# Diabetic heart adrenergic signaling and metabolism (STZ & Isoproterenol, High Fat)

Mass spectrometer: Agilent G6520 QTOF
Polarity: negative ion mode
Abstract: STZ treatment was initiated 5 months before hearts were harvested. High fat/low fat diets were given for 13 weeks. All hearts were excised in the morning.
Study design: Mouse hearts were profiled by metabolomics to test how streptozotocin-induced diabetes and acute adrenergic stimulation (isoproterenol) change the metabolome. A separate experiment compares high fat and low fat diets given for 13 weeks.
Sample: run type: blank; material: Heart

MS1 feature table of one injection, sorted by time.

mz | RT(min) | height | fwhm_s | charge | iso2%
804.529 | 30.86 | 2.2e3 | 161 | - | -
738.480 | 30.91 | 1.7e3 | 67 | - | -
823.553 | 30.91 | 1.4e3 | 19 | - | -
674.460 | 30.95 | 1.3e3 | 67 | - | -
744.523 | 30.98 | 3.0e3 | 148 | - | -
869.585 | 31.11 | 1.7e3 | 41 | - | -
805.531 | 31.13 | 1.3e3 | 155 | - | -
732.472 | 31.21 | 2.2e3 | 92 | - | -
796.519 | 31.23 | 4.3e3 | 126 | - | -
673.456 | 31.23 | 3.0e3 | 128 | - | -
819.566 | 31.24 | 5.6e3 | 127 | - | -
695.438 | 31.24 | 2.8e3 | 116 | - | -
682.564 | 31.24 | 1.3e3 | 144 | - | -
443.113 | 31.33 | 1.8e3 | 136 | - | -
746.487 | 31.39 | 1.5e3 | 66 | 1 | -
758.542 | 31.44 | 4.5e3 | 121 | - | -
701.486 | 31.46 | 1.4e3 | 100 | 1 | -
674.461 | 31.48 | 1.4e3 | 58 | - | -
728.501 | 31.53 | 1.7e3 | 86 | - | -
700.480 | 31.54 | 3.5e3 | 143 | - | -
959.942 | 31.54 | 1.4e3 | 336 | - | -
211.068 | 31.58 | 1.4e3 | 53 | - | -
795.525 | 31.59 | 5.2e3 | 130 | - | -
797.520 | 31.62 | 1.8e3 | 115 | 1 | -
1023.326 | 31.64 | 1.8e3 | 79 | - | -
759.543 | 31.72 | 2.5e3 | 119 | - | -
1025.327 | 31.77 | 1.7e3 | 64 | 1 | -
176.035 | 31.84 | 1.8e3 | 269 | - | -
871.560 | 31.91 | 4.9e3 | 118 | - | -
1024.330 | 31.91 | 1.5e3 | 82 | - | -
406.141 | 31.94 | 1.5e3 | 157 | - | -
232.912 | 31.97 | 1.6e3 | 25 | - | -
840.544 | 32.01 | 1.3e3 | 97 | - | -
868.576 | 32.02 | 4.8e3 | 118 | - | -
714.481 | 32.04 | 1.8e3 | 67 | - | -
248.961 | 32.06 | 1.4e3 | 129 | - | -
872.565 | 32.11 | 1.8e3 | 107 | - | -
869.580 | 32.19 | 2.8e3 | 109 | - | -
808.550 | 32.21 | 1.9e3 | 112 | - | -
816.536 | 32.29 | 1.5e3 | 27 | - | -
749.492 | 32.37 | 1.7e3 | 198 | - | -
723.474 | 32.44 | 1.5e3 | 84 | - | -
247.035 | 32.79 | 1.4e3 | 43 | - | -
722.477 | 33.13 | 3.8e3 | 89 | 1 | -
721.452 | 33.37 | 3.3e3 | 101 | - | -
771.543 | 33.38 | 1.4e3 | 71 | - | -
822.538 | 33.45 | 5.9e3 | 209 | - | -
770.541 | 33.45 | 2.3e3 | 109 | - | -
784.555 | 33.48 | 4.5e3 | 103 | - | -
754.512 | 33.52 | 1.6e3 | 114 | - | -
816.545 | 33.55 | 3.3e3 | 117 | - | -
727.499 | 33.58 | 1.8e3 | 101 | - | -
725.486 | 33.65 | 5.4e3 | 111 | - | -
785.557 | 33.65 | 2.6e3 | 92 | - | -
823.536 | 33.70 | 2.8e3 | 118 | - | -
211.069 | 34.03 | 1.4e3 | 85 | - | -
